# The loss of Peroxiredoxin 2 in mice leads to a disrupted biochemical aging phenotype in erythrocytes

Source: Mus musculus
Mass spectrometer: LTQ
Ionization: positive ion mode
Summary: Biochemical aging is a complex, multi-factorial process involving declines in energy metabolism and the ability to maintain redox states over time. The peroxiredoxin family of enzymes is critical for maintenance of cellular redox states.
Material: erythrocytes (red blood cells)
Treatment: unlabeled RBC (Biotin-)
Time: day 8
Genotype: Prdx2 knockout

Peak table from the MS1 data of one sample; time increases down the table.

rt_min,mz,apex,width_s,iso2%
5.85,410.4,2.2e4,4,-
5.85,866.3,1.6e4,7,-
5.85,328.2,1.6e4,4,-
5.85,349.3,1.6e4,3,-
5.85,875.5,1.5e4,3,-
5.85,636.3,1.3e4,2,-
5.85,845.3,1.3e4,4,-
5.85,155.1,1.2e4,12,-
5.85,118.2,1.2e4,3,-
5.85,373.9,7.1e4,3,-
5.85,204.2,4.6e4,16,-
5.85,867.6,4.4e4,4,-
5.85,375.1,4.2e4,2,-
5.85,373.3,3.1e4,4,-
5.85,357.2,2.7e4,2,-
5.85,224.1,2.5e4,5,-
5.85,837.9,2.0e4,3,-
5.85,554.4,2.0e4,3,-
5.85,821.9,2.0e4,4,-
5.85,358.2,1.7e4,4,-
5.85,216.2,1.7e4,4,-
5.85,229.2,1.5e4,7,-
5.85,220.1,1.4e4,4,-
5.85,221.1,1.3e4,5,-
5.85,689.4,1.1e4,4,-
5.85,635.4,1.1e4,3,-
5.85,572.3,9.8e3,10,-
5.85,607.2,9.7e3,3,-
5.85,956.2,9.0e3,5,-
5.85,895.6,8.5e3,4,-
5.85,559.1,8.2e3,4,-
5.85,707.0,7.8e3,4,-
5.86,284.3,5.8e4,2,-
5.86,897.4,3.8e4,6,-
5.86,435.2,3.5e4,5,-
5.86,412.0,3.2e4,6,-
5.86,882.9,2.7e4,2,-
5.86,379.2,2.7e4,3,-
5.86,212.2,2.4e4,8,-
5.86,285.4,2.3e4,2,-
5.86,887.4,2.2e4,2,-
5.86,625.2,1.9e4,4,-
5.86,312.3,1.7e4,4,-
5.86,179.1,1.6e4,7,-
5.86,386.3,1.6e4,2,-
5.86,877.5,1.3e4,4,-
5.86,231.2,1.3e4,12,-
5.86,698.0,1.3e4,6,-
5.86,458.2,1.1e4,4,-
5.86,322.3,1.1e4,5,-
5.86,682.3,1.1e4,4,-
5.86,429.2,1.0e4,4,-
5.86,821.1,1.0e4,4,-
5.86,891.4,1.0e4,2,-
5.86,334.3,1.0e4,9,-
5.86,846.7,9.5e3,4,-
5.86,886.0,9.5e3,3,-
5.86,608.3,8.2e3,7,-
5.86,566.5,8.2e3,4,-
5.86,128.2,7.7e3,8,-
5.86,293.3,7.3e3,10,-
5.87,205.1,5.7e4,32,-
5.87,579.5,5.3e4,2,-
5.87,454.1,4.7e4,2,-
5.87,601.5,3.7e4,2,-
5.87,441.3,3.1e4,2,-
5.87,377.3,3.0e4,4,-
5.87,436.1,2.8e4,6,-
5.87,482.2,2.5e4,3,-
5.87,477.9,2.4e4,3,-
5.87,720.5,2.4e4,2,-
5.87,382.3,2.2e4,5,-
5.87,177.1,2.1e4,4,-
5.87,183.2,2.0e4,14,-
5.87,754.5,1.9e4,4,-
5.87,283.3,1.7e4,4,-
5.87,230.1,1.6e4,3,-
5.87,332.2,1.6e4,4,-
5.87,610.1,1.5e4,3,-
5.87,874.4,1.5e4,3,-
5.87,876.4,1.4e4,6,-
5.87,634.3,1.4e4,3,-
5.87,850.4,1.3e4,5,-
5.87,242.2,1.3e4,4,-
5.87,257.1,1.1e4,4,-
5.87,745.4,1.1e4,3,-
5.87,225.2,1.1e4,7,-
5.87,911.5,1.1e4,4,-
5.87,879.7,1.1e4,3,-
5.87,515.5,1.0e4,5,-
5.87,282.2,1.0e4,4,-
5.87,162.1,9.8e3,9,-
5.87,606.4,9.7e3,6,-
5.87,512.3,9.6e3,5,-
5.87,145.1,9.1e3,3,-
5.87,864.8,8.7e3,2,-
5.87,447.3,8.6e3,4,-
5.87,524.4,8.6e3,7,-
5.87,711.2,7.9e3,3,-
5.88,623.6,5.2e4,3,-
5.88,376.0,3.4e4,2,-
5.88,186.1,2.5e4,10,-
5.88,103.2,2.3e4,14,-
5.88,679.9,2.2e4,3,-
5.88,558.2,2.2e4,2,-
5.88,228.2,2.0e4,2,-
5.88,466.2,1.8e4,5,-
5.88,434.3,1.8e4,4,-
5.88,432.5,1.8e4,3,-
5.88,858.5,1.7e4,2,-
5.88,124.1,1.6e4,11,-
5.88,403.4,1.5e4,7,-
5.88,673.2,1.5e4,6,-
5.88,459.4,1.3e4,2,-
5.88,351.4,1.3e4,3,-
5.88,252.2,1.2e4,3,-
5.88,910.8,1.2e4,2,-
5.88,235.1,1.1e4,7,-
5.88,471.3,1.0e4,8,-
5.88,743.3,9.5e3,4,-
5.88,276.1,8.7e3,10,-
5.88,261.4,8.6e3,3,-
5.88,785.9,4.5e4,4,-
5.88,557.6,3.8e4,3,-
5.88,510.3,3.2e4,2,-
5.88,779.8,3.2e4,4,-
5.88,837.6,2.1e4,2,-
5.88,232.1,1.9e4,8,-
5.88,547.4,1.8e4,6,-
5.88,852.4,1.7e4,4,-
5.88,194.2,1.6e4,3,-
5.88,327.2,1.3e4,9,-
5.88,341.4,1.2e4,6,-
5.88,303.3,1.1e4,8,-
5.88,363.3,1.1e4,6,-
5.88,467.3,1.1e4,2,-
5.88,243.2,1.0e4,7,-
5.88,685.6,9.8e3,7,-
5.88,621.4,8.5e3,4,-
5.89,824.9,4.9e4,3,-
5.89,422.1,3.6e4,2,-
5.89,535.9,3.1e4,3,-
5.89,794.6,2.3e4,6,-
5.89,535.3,2.1e4,2,-
5.89,503.4,2.1e4,4,-
5.89,255.2,1.5e4,7,-
5.89,731.8,1.2e4,3,-
5.89,310.3,1.2e4,2,-
5.89,489.4,9.4e3,2,-
5.89,134.2,8.5e3,16,-
5.89,630.1,7.8e3,3,-
5.90,405.2,6.3e4,4,-
5.90,926.4,2.6e4,3,-
5.90,513.5,2.4e4,3,-
5.90,644.0,2.0e4,6,-
5.90,436.5,1.8e4,3,-
5.90,626.3,1.5e4,7,-
5.90,464.1,1.4e4,3,-
5.90,519.3,1.4e4,3,-
5.90,614.4,9.4e3,3,-
5.90,370.5,9.0e3,5,-
5.90,865.4,7.9e3,2,-
5.90,802.2,6.8e4,3,-
5.90,825.5,4.9e4,3,22
5.90,449.3,4.9e4,3,-
5.90,824.6,3.7e4,4,-
5.90,404.5,2.8e4,3,-
5.90,520.2,1.8e4,7,-
5.90,613.7,1.1e4,4,-
5.90,930.1,9.3e3,3,-
5.91,778.5,2.0e4,3,-
5.91,771.5,1.8e4,6,-
5.91,774.1,1.5e4,2,-
5.91,894.3,1.0e4,3,-
5.91,723.7,1.0e4,3,-
5.91,193.1,8.0e3,5,-
5.92,816.6,4.8e4,6,-
5.92,896.6,2.1e4,3,-
5.92,361.5,1.9e4,4,-
5.92,920.4,1.2e4,3,-
5.92,940.3,1.1e4,3,-
5.92,127.2,1.0e4,5,-
5.92,481.3,9.0e3,3,-
5.93,371.2,1.8e4,3,-
5.93,956.5,1.5e4,3,-
5.93,476.3,1.5e4,2,-
5.93,848.2,1.5e4,4,-
5.93,660.4,1.3e4,4,-
5.93,494.4,1.0e4,3,-
5.93,594.5,8.0e3,9,-
5.93,222.0,7.5e3,4,-
5.93,547.8,4.3e4,2,-
5.93,770.4,4.0e4,8,-
5.93,643.2,3.6e4,4,-
5.93,815.7,3.0e4,4,-
5.93,184.2,1.9e4,5,-
5.93,645.5,1.5e4,4,-
5.93,860.5,1.3e4,4,-
5.93,813.6,1.3e4,3,-
5.93,477.6,1.3e4,3,-
